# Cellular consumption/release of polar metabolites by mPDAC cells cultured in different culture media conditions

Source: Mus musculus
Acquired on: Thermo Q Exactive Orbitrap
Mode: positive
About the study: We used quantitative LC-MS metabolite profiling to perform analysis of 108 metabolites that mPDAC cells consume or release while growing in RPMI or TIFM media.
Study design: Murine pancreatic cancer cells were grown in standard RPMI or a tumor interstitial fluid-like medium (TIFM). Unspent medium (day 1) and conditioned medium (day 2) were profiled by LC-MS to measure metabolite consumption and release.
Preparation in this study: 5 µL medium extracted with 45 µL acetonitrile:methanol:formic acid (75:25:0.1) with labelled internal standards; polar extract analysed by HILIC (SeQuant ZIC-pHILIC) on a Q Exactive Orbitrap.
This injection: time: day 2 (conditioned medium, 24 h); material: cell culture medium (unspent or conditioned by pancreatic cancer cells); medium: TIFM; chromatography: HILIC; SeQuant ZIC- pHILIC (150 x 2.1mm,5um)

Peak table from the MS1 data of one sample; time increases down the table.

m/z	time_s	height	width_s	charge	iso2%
93.019	625	2.1e5	12	-	-
74.220	625	2.0e5	15	-	-
159.514	626	9.3e5	7	-	-
149.058	626	8.4e5	13	-	-
106.069	626	6.8e5	13	-	-
159.573	626	4.9e5	6	-	-
364.166	626	4.8e5	11	-	-
99.056	626	4.7e5	112	-	-
86.097	626	3.8e5	11	-	-
85.209	626	3.7e5	11	-	-
159.455	626	3.6e5	15	-	-
74.852	626	3.4e5	16	-	-
107.608	626	3.2e5	13	-	-
256.783	626	3.0e5	13	-	-
71.073	626	3.0e5	12	-	-
108.151	626	2.9e5	14	-	-
136.050	626	2.9e5	31	-	-
81.563	626	2.8e5	12	-	-
85.214	626	2.7e5	11	-	-
86.420	626	2.7e5	14	-	-
97.534	626	2.6e5	16	-	-
146.713	626	2.6e5	18	-	-
82.647	626	2.6e5	16	-	-
94.785	626	2.2e5	18	-	-
71.804	626	2.1e5	12	-	-
87.603	626	2.1e5	15	-	-
88.810	626	1.6e5	15	-	-
184.047	627	8.8e5	6	-	-
184.051	627	8.7e5	14	-	-
176.110	627	6.8e5	11	-	-
349.129	627	6.2e5	8	-	-
176.056	627	6.0e5	13	-	-
662.510	627	5.8e5	16	-	-
553.808	627	5.8e5	6	-	-
154.075	627	5.6e5	11	-	-
104.427	627	3.4e5	15	-	-
586.862	627	3.4e5	19	-	-
245.196	627	3.3e5	20	-	-
150.226	627	3.2e5	15	-	-
125.920	627	3.0e5	12	-	-
237.908	627	2.9e5	11	-	-
149.338	627	2.9e5	15	-	-
144.158	627	2.9e5	19	-	-
109.809	627	2.7e5	15	-	-
119.329	627	2.7e5	18	-	-
506.439	627	2.4e5	18	-	-
99.431	627	2.4e5	19	-	-
90.042	627	2.2e5	12	-	-
638.055	628	7.4e5	19	-	-
335.020	628	5.9e5	8	-	-
159.571	628	4.5e5	15	-	-
188.446	628	4.4e5	12	-	-
365.190	628	4.2e5	12	-	-
116.071	628	4.2e5	21	-	-
264.055	628	3.8e5	11	-	-
216.329	628	3.8e5	11	-	-
235.022	628	3.8e5	11	-	-
130.045	628	3.6e5	6	-	-
133.098	628	3.5e5	13	-	-
80.151	628	2.2e5	8	-	-
113.071	629	9.7e5	16	-	-
204.106	629	8.9e5	12	-	-
424.007	629	8.0e5	11	-	-
351.199	629	6.5e5	7	-	-
183.121	629	4.8e5	13	-	-
70.065	629	4.3e5	12	-	-
148.044	629	4.2e5	12	-	-
192.025	629	4.1e5	16	-	-
160.074	629	2.8e5	9	-	-
153.060	629	2.8e5	12	-	-
164.094	630	4.5e5	12	-	-
204.088	630	4.3e5	7	-	-
387.191	630	3.6e5	9	-	-
523.453	630	2.7e5	12	-	-
138.006	630	2.3e5	7	-	-
74.078	630	2.2e5	11	-	-
158.155	632	2.7e5	18	-	-
285.120	632	2.1e5	12	-	-
142.292	632	2.0e5	5	-	-
159.459	632	2.0e5	9	-	-
167.056	632	1.9e5	13	-	-
92.483	632	1.5e5	5	-	-
274.104	633	3.6e5	9	-	-
184.127	633	3.5e5	16	-	-
296.157	633	3.4e5	13	-	-
214.100	633	3.2e5	9	-	-
170.043	633	2.3e5	8	-	-
121.088	633	1.7e5	9	-	-
154.189	633	1.5e5	5	-	-
87.044	633	1.5e5	9	-	-
90.092	634	3.7e5	24	-	-
157.098	635	9.8e5	60	-	-
206.124	635	4.1e5	11	-	-
296.213	635	3.4e5	18	-	-
169.986	635	2.0e5	9	-	-
415.212	635	1.7e5	9	-	-
150.086	636	4.3e5	11	-	-
120.048	636	3.6e5	11	-	-
242.136	636	2.8e5	14	-	-
137.046	636	2.5e5	17	-	-
167.093	636	2.3e5	8	-	-
130.108	636	2.3e5	13	-	-
123.041	636	2.0e5	6	-	-
438.071	636	1.8e5	11	-	-
193.134	636	1.4e5	11	-	-
113.241	636	1.1e5	5	-	-
137.055	638	8.7e5	13	-	-
182.023	638	6.7e5	14	-	-
148.080	638	5.2e5	13	-	-
91.050	638	5.0e5	11	-	-
290.137	638	3.1e5	11	-	-
76.031	638	2.9e5	6	-	-
132.072	638	2.9e5	8	-	-
116.035	638	2.9e5	11	-	-
185.093	638	2.2e5	14	-	-
346.102	638	1.4e5	6	-	-
244.191	638	1.1e5	6	-	-
88.040	639	3.9e5	12	-	-
178.009	639	3.8e5	13	-	-
179.085	639	3.2e5	11	-	-
125.071	639	3.1e5	17	-	-
337.042	639	1.9e5	8	-	-
139.056	639	1.5e5	5	-	-
199.044	640	5.7e5	9	-	-
177.062	640	3.9e5	11	-	-
140.063	640	2.8e5	7	-	-
133.074	641	4.1e5	9	-	-
302.064	641	3.2e5	17	-	-
212.140	641	2.5e5	13	-	-
175.072	641	2.4e5	12	-	-
139.018	641	2.0e5	9	-	-
284.054	641	1.8e5	7	-	-
355.369	642	3.8e5	22	-	-
325.172	642	2.2e5	8	-	-
324.046	642	1.9e5	14	-	-
395.815	642	1.4e5	9	-	-
162.613	643	3.3e5	17	-	-
82.647	643	1.5e5	5	-	-
86.420	643	1.3e5	8	-	-
169.843	643	1.3e5	11	-	-
300.188	645	6.3e5	13	-	-
104.084	645	4.8e5	13	-	-
146.082	645	2.0e5	17	-	-
74.228	645	1.3e5	7	-	-
87.603	645	1.1e5	17	-	-
74.097	646	5.8e5	101	-	-
192.033	646	2.9e5	13	-	-
70.636	646	1.1e5	8	-	-
234.026	647	7.8e5	13	-	-
234.078	647	6.1e5	41	-	-
159.517	647	5.2e5	9	-	-
112.157	647	4.2e5	19	-	-
350.414	647	2.8e5	21	-	-
260.062	647	2.0e5	25	-	-
152.032	647	1.7e5	5	-	-
72.699	647	1.2e5	20	-	-
321.151	648	6.0e5	11	-	-
285.169	648	4.4e5	13	-	-
283.154	648	2.4e5	15	-	-
312.003	648	2.2e5	8	-	-
437.020	648	2.0e5	9	-	-
445.062	648	1.8e5	7	-	-
165.626	648	1.7e5	19	-	-
541.366	648	1.6e5	8	-	-
227.562	648	1.5e5	18	-	-
79.115	648	1.5e5	24	-	-
90.042	648	1.4e5	15	-	-
93.455	648	1.3e5	11	-	-
638.067	649	5.2e5	20	-	-
335.028	649	3.7e5	7	-	-
94.786	649	1.7e5	18	-	-
85.261	649	1.3e5	19	-	-
88.774	649	1.3e5	7	-	-
85.204	649	1.1e5	11	-	-
212.106	651	9.9e5	8	-	-
255.147	651	9.5e5	14	-	-
298.053	651	6.6e5	20	-	-
305.146	651	3.5e5	7	-	-
98.809	651	2.2e5	17	-	-
384.588	651	2.2e5	14	-	-
85.194	651	2.0e5	12	-	-
411.560	651	2.0e5	15	-	-
642.174	651	1.7e5	11	-	-
360.179	651	1.4e5	27	-	-
74.215	651	1.2e5	9	-	-
159.513	652	5.5e5	25	-	-
341.047	652	3.9e5	7	-	-
865.326	652	2.8e5	22	-	-
523.459	652	2.8e5	24	-	-
159.456	652	2.7e5	21	-	-
294.445	652	2.3e5	23	-	-
384.580	652	2.2e5	13	-	-
638.341	652	1.8e5	14	-	-
81.562	652	1.5e5	15	-	-
312.402	652	1.4e5	10	-	-
86.097	652	1.3e5	17	-	-
109.124	653	6.7e5	20	-	-
286.153	653	4.9e5	21	-	-
148.114	653	3.7e5	24	-	-
753.788	653	2.6e5	25	-	-
294.449	653	2.3e5	14	-	-
136.106	653	1.6e5	15	-	-
86.032	653	1.2e5	15	-	-
74.230	653	1.2e5	12	-	-
104.085	654	5.1e5	9	-	-
84.045	654	2.8e5	8	-	-
320.035	654	2.5e5	11	-	-
188.446	654	2.1e5	10	-	-
586.853	654	1.7e5	7	-	-
148.097	654	1.4e5	300	-	-
88.779	654	1.4e5	14	-	-
86.420	654	1.3e5	14	-	-
74.225	654	1.2e5	7	-	-
104.080	655	6.0e5	17	-	-
250.891	655	2.3e5	24	-	-
81.207	655	9.9e4	14	-	-
85.198	655	9.6e4	7	-	-
104.135	656	7.0e5	8	-	-
424.039	656	3.6e5	8	-	-
95.061	656	1.9e5	43	-	-
335.043	658	2.3e5	7	-	-
271.385	658	1.6e5	10	-	-
212.087	659	4.2e5	14	-	-
128.954	659	3.5e5	7	-	-
209.178	659	2.7e5	12	-	-
119.090	659	2.6e5	87	-	-
372.191	659	1.2e5	16	-	-
343.090	659	1.2e5	8	-	-
176.067	660	2.4e5	12	-	-
134.081	660	2.0e5	19	-	-
263.014	661	4.8e5	8	-	-
310.152	661	4.2e5	11	-	-
240.128	661	3.8e5	12	-	-
261.122	661	3.8e5	20	-	-
377.147	661	2.6e5	13	-	-
391.285	661	1.7e5	210	-	-
318.199	661	1.6e5	13	-	-
248.043	661	1.3e5	8	-	-
271.028	662	4.2e5	10	-	-
283.123	662	2.6e5	30	-	-
265.101	662	2.5e5	11	-	-
251.042	662	2.0e5	8	-	-
159.516	662	2.0e5	10	-	-
132.102	662	1.6e5	13	-	-
668.155	662	1.3e5	10	-	-
231.027	662	1.2e5	14	-	-
146.044	662	1.2e5	14	-	-
208.128	662	8.7e4	10	-	-
384.583	662	8.6e4	11	-	-
137.046	664	1.7e5	130	-	-
172.097	664	9.8e4	180	-	-
146.082	664	9.3e4	11	-	-
104.114	665	6.4e5	5	-	-
288.177	665	6.0e5	11	-	-
240.168	665	3.8e5	8	-	-
185.991	665	3.3e5	7	-	-
327.010	665	1.9e5	7	-	-
314.215	665	1.5e5	7	-	-
241.986	665	1.4e5	7	-	-
364.995	665	1.1e5	6	-	-
115.618	665	9.1e4	11	-	-
299.197	665	9.1e4	5	-	-
84.064	665	6.3e4	31	-	-
164.009	666	5.2e5	14	-	-
163.098	666	2.7e5	31	-	-
166.108	666	2.1e5	327	-	-
123.075	666	1.7e5	13	-	-
271.182	666	1.6e5	10	-	-
104.124	666	1.4e5	10	-	-
132.066	666	9.0e4	24	-	-
305.028	667	4.2e5	8	-	-
266.110	667	3.2e5	18	-	-
265.098	667	2.6e5	13	-	-
257.150	667	1.5e5	14	-	-
446.048	667	1.1e5	6	-	-
180.088	667	8.5e4	11	-	-
668.657	667	8.4e4	8	-	-
149.337	667	7.6e4	8	-	-
82.048	667	7.3e4	19	-	-
349.213	667	6.6e4	12	-	-
235.093	668	8.9e5	7	-	-
139.098	668	6.1e5	30	-	-
262.052	668	5.0e5	7	-	-
220.004	668	4.3e5	8	-	-
243.120	668	2.6e5	10	-	-
424.066	668	2.3e5	7	-	-
306.132	668	2.2e5	8	-	-
271.134	668	1.8e5	17	-	-
140.082	668	1.4e5	25	-	-
253.009	668	1.3e5	14	-	-
140.038	668	1.1e5	5	-	-
318.126	668	9.6e4	5	-	-
273.149	668	8.3e4	6	-	-
102.128	668	7.8e4	6	-	-
244.118	668	7.5e4	12	-	-
283.046	670	8.0e5	8	-	-
258.111	670	5.8e5	11	-	-
205.035	670	3.0e5	12	-	-
212.106	670	1.6e5	12	-	-
372.046	670	1.3e5	8	-	-
262.104	670	1.2e5	7	-	-
353.115	670	1.1e5	7	-	-
321.953	670	1.0e5	5	-	-
326.197	670	9.0e4	8	-	-
132.083	670	8.6e4	11	-	-
174.088	670	8.0e4	8	-	-
271.363	670	6.8e4	6	-	-
210.113	670	6.5e4	10	-	-
350.420	670	6.0e4	11	-	-
248.054	671	1.8e5	12	-	-
479.922	671	7.0e4	8	-	-
359.963	671	6.8e4	10	-	-
388.343	671	6.7e4	10	-	-
98.072	671	6.5e4	200	-	-
403.005	671	6.4e4	6	-	-
94.053	671	5.6e4	19	-	-
275.278	671	5.0e4	25	-	-
419.317	671	4.0e4	39	-	-
339.346	672	3.6e5	286	-	-
299.971	672	1.5e5	7	-	-
401.919	672	1.3e5	5	-	-
499.896	672	9.3e4	6	-	-
250.989	672	7.4e4	22	-	-
159.508	672	5.2e4	6	-	-
96.045	672	4.5e4	6	-	-
166.098	673	2.4e5	225	-	-
261.986	673	8.0e4	10	-	-
100.076	673	5.7e4	59	-	-
647.460	673	5.6e4	19	-	-
104.130	673	4.4e4	8	-	-
459.904	674	2.4e5	8	-	-
379.937	674	1.6e5	8	-	-
336.327	674	8.1e4	101	-	-
557.881	674	5.6e4	6	-	-
213.017	674	5.5e4	8	-	-
457.941	674	4.8e4	10	-	-
357.935	674	4.6e4	29	-	-
140.102	674	4.5e4	7	-	-
188.958	674	4.4e4	43	-	-
388.255	674	4.3e4	17	-	-
481.886	676	8.9e4	8	-	-
161.097	676	7.8e4	37	-	-
203.007	676	5.8e4	22	-	-
536.821	676	5.4e4	13	-	-
655.857	676	5.1e4	5	-	-
578.776	676	5.0e4	14	-	-
244.034	676	4.3e4	12	-	-
371.151	676	4.2e4	12	-	-
336.895	677	2.4e5	14	-	-
629.842	677	1.0e5	7	-	-
676.753	677	5.8e4	13	-	-
671.798	677	5.6e4	10	-	-
638.068	677	5.1e4	17	-	-
634.797	677	5.0e4	12	-	-
732.774	677	4.6e4	8	-	-
573.822	677	4.6e4	10	-	-
416.862	678	2.8e5	11	-	-
433.888	678	2.7e5	10	-	-
438.844	678	2.7e5	11	-	-
353.922	678	1.6e5	14	-	-
531.866	678	1.3e5	10	-	-
400.902	678	6.2e4	11	-	-
136.097	678	6.0e4	12	-	-
557.862	678	5.9e4	12	-	-
414.898	678	5.0e4	13	-	-
526.433	678	4.8e4	16	-	-
654.772	678	4.5e4	10	-	-
142.123	678	4.2e4	24	-	-
103.087	679	8.9e4	25	-	-
132.082	679	7.7e4	12	-	-
229.096	679	6.5e4	12	-	-
232.095	679	4.8e4	14	-	-
256.929	679	4.1e4	13	-	-
414.885	680	1.0e5	22	-	-
460.826	680	5.9e4	16	-	-
424.042	680	5.7e4	8	-	-
231.125	680	4.3e4	14	-	-
84.045	680	4.1e4	8	-	-
358.877	682	1.9e5	19	-	-
252.081	682	1.1e5	11	-	-
265.098	682	4.5e4	8	-	-
338.903	683	8.8e4	24	-	-
250.192	683	4.0e4	37	-	-
478.836	684	9.1e4	33	-	-
460.869	684	3.9e4	16	-	-
436.880	685	7.0e4	16	-	-
278.064	686	3.1e5	19	-	-
266.110	686	5.5e4	6	-	-
81.045	688	6.9e5	8	-	-
122.071	688	4.0e5	18	-	-
283.020	688	3.1e5	18	-	-
140.038	688	1.2e5	7	-	-
132.082	688	6.5e4	16	-	-
260.054	688	4.7e4	14	-	-
355.260	688	4.7e4	27	-	-
458.862	688	3.9e4	19	-	-
243.027	689	3.3e5	14	-	-
300.193	689	2.1e5	20	1	-
399.395	689	6.8e4	26	-	-
278.911	689	5.3e4	23	-	-
